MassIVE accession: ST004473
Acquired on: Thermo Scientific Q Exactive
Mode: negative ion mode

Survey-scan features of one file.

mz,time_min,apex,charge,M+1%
201.113,9.09,6.9e5,-,-
130.030,9.09,1.1e6,-,-
130.146,9.09,4.1e5,-,-
221.801,9.09,3.8e5,-,-
225.796,9.09,2.7e5,-,-
131.139,9.09,2.1e5,-,-
293.176,9.10,2.2e5,-,-
119.017,9.11,1.3e6,-,-
87.009,9.11,7.5e5,-,-
106.041,9.14,3.3e5,-,-
131.035,9.14,1.6e6,-,-
119.017,9.16,1.3e6,-,-
103.040,9.18,2.7e5,-,-
116.935,9.19,4.0e5,-,-
130.030,9.19,1.0e6,-,-
126.905,9.19,5.8e5,-,-
73.029,9.20,4.0e5,-,-
130.029,9.22,5.4e5,-,-
119.017,9.26,1.1e6,-,-
141.069,9.28,2.7e5,-,-
128.036,9.28,1.5e6,-,-
116.935,9.28,4.7e5,-,-
73.029,9.29,3.9e5,-,-
101.061,9.30,2.4e5,-,-
130.031,9.30,8.7e5,-,-
140.964,9.31,3.0e5,-,-
131.071,9.31,1.9e5,-,-
106.041,9.33,5.1e5,-,-
119.017,9.35,1.1e6,-,-
73.029,9.39,3.6e5,-,-
130.144,9.40,9.1e5,-,-
131.035,9.40,8.1e5,-,-
126.905,9.41,5.4e5,-,-
119.017,9.42,1.1e6,-,-
141.071,9.42,3.2e5,-,-
148.044,9.44,1.2e6,-,-
130.138,9.44,3.7e5,-,-
73.029,9.46,3.6e5,-,-
119.017,9.47,1.1e6,-,-
124.984,9.48,3.8e5,-,-
129.056,9.49,5.2e5,-,-
212.835,9.49,2.6e5,-,-
130.144,9.49,9.2e5,1,7
223.798,9.49,5.1e5,-,-
130.031,9.50,9.2e5,-,-
140.963,9.52,3.3e5,-,-
128.036,9.53,5.8e5,-,-
288.077,9.54,4.7e5,-,-
214.833,9.54,2.8e5,-,-
131.035,9.54,6.4e5,-,-
103.040,9.54,2.6e5,-,-
87.009,9.55,7.6e5,-,-
140.965,9.56,2.9e5,-,-
126.905,9.56,4.6e5,-,-
141.070,9.56,3.4e5,-,-
283.078,9.57,2.0e5,-,-
136.863,9.58,8.0e5,-,-
140.963,9.58,3.2e5,-,-
130.032,9.58,6.0e5,-,-
101.024,9.58,5.3e5,-,-
146.046,9.58,1.9e5,-,-
128.036,9.59,5.7e5,-,-
129.056,9.61,5.0e5,-,-
116.935,9.63,5.2e5,-,-
130.040,9.66,1.5e6,-,-
130.145,9.66,5.6e5,-,-
140.964,9.66,3.5e5,-,-
130.029,9.66,2.5e5,-,-
119.947,9.67,2.9e5,-,-
131.035,9.70,5.1e5,-,-
127.897,9.70,1.1e6,-,-
112.986,9.70,9.3e5,-,-
130.135,9.71,1.2e6,-,-
179.038,9.72,7.7e5,-,-
116.935,9.72,5.4e5,-,-
130.032,9.72,3.8e5,-,-
140.963,9.75,3.5e5,-,-
130.145,9.75,3.8e5,-,-
143.992,9.76,2.1e5,-,-
141.071,9.78,3.3e5,-,-
130.135,9.78,9.4e5,1,6
130.040,9.79,9.2e5,-,-
140.964,9.80,3.5e5,-,-
130.134,9.81,8.3e5,-,-
156.991,9.81,8.0e5,-,-
141.069,9.81,3.5e5,-,-
131.035,9.82,4.3e5,-,-
299.006,9.82,2.7e5,-,-
115.004,9.84,2.2e5,-,-
201.026,9.84,8.9e5,-,-
218.006,9.84,4.6e5,-,-
223.020,9.84,3.9e5,-,-
126.905,9.85,3.0e5,-,-
236.971,9.85,2.9e5,-,-
130.031,9.85,2.7e5,-,-
130.145,9.85,2.4e5,-,-
234.976,9.87,6.7e5,-,-
130.144,9.89,2.5e5,-,-
130.135,9.91,5.9e5,-,-
140.965,9.91,3.2e5,-,-
174.992,9.92,1.4e6,1,5
337.045,9.92,9.1e5,1,12
360.072,9.92,2.7e5,1,13
231.124,9.93,4.6e5,1,13
129.019,9.94,4.6e5,-,-
322.069,9.94,5.2e5,-,-
319.095,9.95,2.5e5,-,-
132.982,9.96,5.4e5,-,-
259.074,9.96,4.5e5,-,-
90.971,9.96,3.6e5,-,-
299.092,9.96,2.6e5,-,-
298.161,9.96,1.9e5,-,-
142.996,9.97,4.6e5,-,-
201.113,9.97,6.4e5,1,13
199.098,9.98,2.7e5,-,-
187.073,9.99,5.4e5,-,-
213.041,9.99,5.2e5,-,-
245.103,9.99,4.1e5,1,13
197.082,9.99,3.2e5,-,-
231.099,9.99,3.2e5,-,-
241.072,9.99,2.4e5,-,-
243.124,9.99,2.4e5,-,-
125.061,9.99,1.9e5,-,-
215.093,9.99,9.3e5,-,-
229.072,9.99,6.4e5,-,-
259.082,9.99,5.3e5,1,12
229.108,9.99,4.6e5,-,-
153.019,9.99,4.3e5,-,-
259.119,9.99,3.8e5,1,15
116.035,9.99,3.8e5,-,-
257.103,9.99,3.5e5,1,12
221.046,9.99,3.2e5,-,-
518.102,9.99,2.9e5,1,19
247.119,9.99,2.9e5,-,-
275.078,9.99,2.6e5,-,-
125.024,9.99,2.5e5,-,-
100.986,9.99,2.5e5,-,-
233.103,9.99,2.5e5,-,-
227.093,9.99,2.1e5,-,-
171.066,10.00,1.5e6,-,-
187.098,10.00,1.4e6,-,-
231.088,10.00,1.2e6,-,-
217.108,10.00,1.1e6,1,11
217.072,10.00,1.1e6,1,9
216.099,10.00,1.1e6,1,10
127.077,10.00,1.1e6,-,-
201.077,10.00,9.8e5,1,10
215.056,10.00,9.3e5,-,-
199.969,10.00,6.3e5,-,-
243.051,10.00,6.0e5,-,-
227.056,10.00,5.0e5,1,11
243.087,10.00,4.1e5,1,14
257.067,10.00,4.0e5,-,-
287.114,10.00,2.9e5,-,-
178.072,10.00,2.9e5,-,-
103.040,10.00,2.5e5,-,-
203.093,10.00,2.5e5,-,-
181.014,10.00,2.5e5,-,-
247.083,10.00,2.3e5,-,-
174.085,10.00,2.2e5,-,-
271.119,10.00,2.2e5,-,-
261.098,10.00,2.1e5,-,-
221.067,10.00,2.0e5,-,-
275.114,10.00,1.9e5,-,-
289.093,10.00,1.9e5,-,-
187.025,10.00,1.6e6,1,7
196.062,10.00,1.3e6,-,-
203.056,10.00,1.1e6,1,10
189.077,10.00,7.8e5,1,9
157.014,10.00,5.9e5,-,-
213.077,10.00,5.8e5,1,12
99.045,10.00,5.2e5,-,-
245.067,10.00,3.6e5,-,-
197.009,10.00,3.3e5,-,-
196.025,10.00,2.8e5,-,-
200.020,10.00,2.7e5,-,-
207.030,10.00,2.1e5,-,-
159.030,10.01,1.1e6,-,-
265.083,10.01,9.7e5,1,14
143.035,10.01,3.5e5,-,-
105.019,10.01,3.3e5,-,-
306.041,10.01,3.0e5,-,-
219.051,10.01,2.5e5,-,-
309.040,10.01,2.4e5,-,-
255.088,10.01,1.9e5,-,-
135.030,10.01,1.1e6,1,5
157.051,10.01,8.2e5,-,-
167.021,10.01,4.9e5,-,-
127.040,10.01,4.6e5,-,-
199.061,10.01,3.9e5,-,-
185.082,10.01,3.3e5,-,-
303.109,10.01,3.2e5,1,14
279.095,10.01,3.0e5,-,-
271.083,10.01,2.9e5,-,-
290.071,10.01,2.9e5,1,20
304.061,10.01,2.4e5,-,-
129.092,10.01,2.0e5,-,-
169.087,10.01,2.0e5,-,-
241.012,10.03,3.5e5,-,-
350.110,10.03,2.6e5,-,-
259.057,10.03,1.9e5,-,-
224.024,10.04,1.4e6,1,8
273.098,10.04,1.2e6,1,14
217.035,10.04,8.4e5,1,10
254.982,10.04,5.1e5,-,-
228.088,10.04,4.1e5,-,-
101.061,10.04,2.4e5,-,-
320.056,10.04,2.4e5,-,-
165.040,10.04,9.5e5,-,-
362.103,10.04,7.4e5,1,16
152.986,10.05,9.4e5,-,-
72.993,10.05,3.1e5,-,-
115.077,10.06,6.1e5,1,8
231.051,10.06,4.1e5,-,-
205.072,10.06,3.1e5,-,-
130.135,10.07,3.6e5,-,-
233.067,10.07,2.3e5,-,-
160.070,10.08,4.7e5,-,-
130.039,10.08,2.5e5,-,-
220.029,10.08,2.3e5,-,-
96.046,10.11,1.4e6,1,7
145.069,10.11,6.0e5,-,-
179.038,10.12,9.0e5,1,7
147.018,10.12,5.5e5,-,-
113.061,10.12,4.6e5,-,-
182.010,10.12,1.9e5,-,-
150.040,10.13,6.2e5,-,-
106.041,10.13,3.5e5,-,-
166.996,10.14,6.9e5,1,7
230.047,10.14,3.0e5,-,-
229.992,10.14,9.4e5,1,8
187.061,10.14,7.8e5,-,-
175.025,10.16,2.2e5,-,-
175.061,10.17,7.3e5,-,-
180.145,10.17,2.5e5,-,-
348.087,10.18,1.2e6,1,15
123.963,10.18,3.6e5,-,-
253.087,10.19,7.6e5,1,9
129.056,10.19,5.8e5,-,-
130.134,10.19,2.8e5,-,-
292.011,10.19,2.5e5,-,-
179.987,10.19,2.4e5,-,-
145.082,10.19,2.0e5,-,-
106.041,10.20,4.3e5,-,-
144.959,10.21,4.2e5,-,-
179.991,10.21,3.9e5,-,-
79.957,10.21,3.8e5,-,-
164.000,10.21,1.9e5,-,-
249.022,10.22,6.9e5,-,-
206.011,10.22,4.1e5,1,12
125.007,10.22,3.1e5,-,-
271.004,10.22,7.6e5,1,5
327.064,10.25,2.6e5,-,-
181.966,10.25,2.1e5,-,-
179.038,10.26,9.3e5,-,-
276.055,10.26,1.9e5,-,-
208.985,10.27,7.9e5,-,-
163.040,10.27,2.9e5,-,-
262.070,10.28,8.4e5,-,-
116.111,10.29,2.1e5,-,-
179.988,10.30,3.9e5,-,-
130.039,10.30,2.6e5,-,-
116.031,10.30,2.5e5,-,-
106.041,10.30,3.1e5,-,-
179.038,10.32,9.8e5,-,-
87.045,10.32,4.8e5,1,7
202.049,10.32,4.7e5,-,-
302.046,10.33,3.7e5,-,-
180.144,10.33,3.6e5,-,-
235.954,10.33,2.7e5,-,-
126.905,10.33,4.1e5,-,-
301.130,10.33,2.2e5,-,-
132.038,10.34,2.7e5,-,-
119.976,10.36,1.9e5,-,-
126.905,10.36,4.4e5,-,-
179.988,10.36,3.2e5,1,17
130.039,10.36,2.4e5,-,-
95.980,10.37,2.4e5,-,-
238.025,10.37,2.4e5,-,-
116.007,10.37,2.3e5,-,-
265.044,10.37,2.2e5,-,-
116.033,10.37,4.2e5,-,-
71.014,10.38,3.9e5,-,-
278.001,10.38,2.0e5,-,-
116.031,10.39,5.8e5,-,-
116.111,10.41,6.1e5,-,-
179.038,10.42,9.7e5,-,-
180.145,10.44,2.8e5,-,-
130.135,10.44,2.2e5,-,-
85.029,10.44,3.1e5,-,-
201.077,10.45,3.1e5,-,-
126.905,10.46,4.6e5,-,-
106.041,10.46,3.5e5,-,-
83.025,10.46,2.3e5,-,-
116.112,10.47,9.0e5,-,-
119.017,10.48,1.3e6,-,-
116.024,10.51,3.6e5,-,-
116.032,10.52,1.1e6,1,7
126.905,10.52,4.7e5,-,-
357.110,10.52,2.2e5,-,-
119.017,10.53,1.2e6,-,-
76.970,10.54,2.5e5,-,-
290.089,10.54,2.2e5,-,-
99.045,10.55,8.7e5,1,7
116.024,10.55,4.1e5,-,-
259.130,10.56,3.2e5,-,-
116.112,10.58,1.3e6,-,-
129.056,10.58,4.4e5,-,-
101.061,10.58,4.4e5,-,-
116.032,10.59,1.5e6,-,-
126.905,10.60,4.8e5,-,-
189.041,10.61,4.5e5,-,-
111.009,10.61,3.8e5,-,-
119.947,10.61,2.1e5,-,-
119.017,10.63,1.3e6,-,-
126.905,10.63,4.8e5,-,-
124.984,10.63,2.7e5,-,-
172.958,10.63,2.7e5,-,-
181.010,10.64,2.9e5,-,-
116.024,10.64,5.1e5,-,-
116.121,10.64,4.7e5,-,-
106.041,10.64,4.7e5,-,-
116.023,10.66,4.5e5,-,-
119.017,10.66,1.3e6,-,-
179.038,10.66,1.1e6,-,-
148.044,10.67,1.3e6,-,-
116.033,10.67,1.1e6,-,-
156.064,10.67,3.7e5,-,-
116.032,10.68,1.5e6,-,-
116.024,10.68,5.1e5,-,-
86.000,10.69,1.2e6,-,-
126.905,10.69,5.0e5,-,-
119.017,10.70,1.3e6,1,5
116.119,10.70,5.6e5,1,5
231.087,10.70,4.0e5,1,11
212.060,10.70,3.5e5,-,-
292.034,10.70,2.1e5,-,-
126.905,10.73,5.4e5,-,-
134.895,10.74,9.7e5,-,-
119.017,10.74,1.3e6,-,-
198.075,10.74,1.2e6,1,8
179.038,10.74,9.8e5,-,-
118.076,10.75,4.9e5,-,-
105.038,10.76,4.1e5,-,-
116.025,10.76,3.4e5,-,-
116.112,10.77,1.5e6,1,6
117.069,10.77,4.1e5,-,-
116.110,10.79,5.6e5,-,-
101.024,10.79,5.3e5,-,-
201.077,10.79,2.8e5,-,-
114.936,10.80,1.5e6,-,-
116.121,10.80,4.8e5,-,-
116.032,10.81,1.5e6,1,8
126.905,10.81,5.3e5,-,-
87.045,10.82,1.1e6,-,-
106.041,10.82,3.1e5,-,-
113.025,10.82,3.0e5,-,-
116.112,10.83,1.4e6,1,6
119.017,10.83,1.2e6,-,-
116.031,10.84,1.3e6,1,11
116.111,10.84,1.2e6,-,-
173.009,10.84,9.1e5,-,-
116.929,10.85,5.7e5,-,-
126.905,10.85,5.1e5,-,-
116.033,10.86,1.0e6,1,14
273.053,10.86,2.5e5,-,-
116.113,10.88,1.1e6,1,5
136.052,10.88,4.8e5,-,-
117.038,10.89,2.2e5,-,-
116.032,10.90,1.2e6,-,-
116.030,10.90,5.0e5,-,-
106.041,10.91,3.9e5,-,-
437.154,10.91,3.0e5,-,-
116.110,10.91,4.3e5,-,-
115.040,10.92,9.2e5,-,-
114.936,10.93,1.5e6,-,-
90.019,10.93,4.7e5,-,-
116.024,10.93,3.4e5,-,-
253.087,10.93,2.2e5,-,-
223.057,10.93,1.9e5,-,-
116.030,10.94,4.1e5,-,-
90.019,10.95,5.3e5,-,-
126.905,10.95,4.2e5,-,-
75.009,10.96,6.6e5,-,-
87.009,10.96,5.9e5,-,-
175.047,10.97,2.2e5,-,-
189.077,10.98,2.2e5,-,-
173.046,10.98,4.8e5,-,-
87.009,10.99,5.4e5,-,-
223.057,10.99,2.2e5,-,-
363.098,11.00,3.1e5,-,-
116.973,11.01,3.3e5,-,-
116.113,11.03,6.1e5,-,-
179.038,11.04,9.5e5,-,-
87.009,11.04,5.5e5,-,-
106.041,11.04,3.4e5,-,-
116.973,11.04,3.3e5,-,-
134.895,11.04,7.4e5,-,-
126.905,11.04,3.7e5,-,-
91.031,11.05,3.8e5,-,-
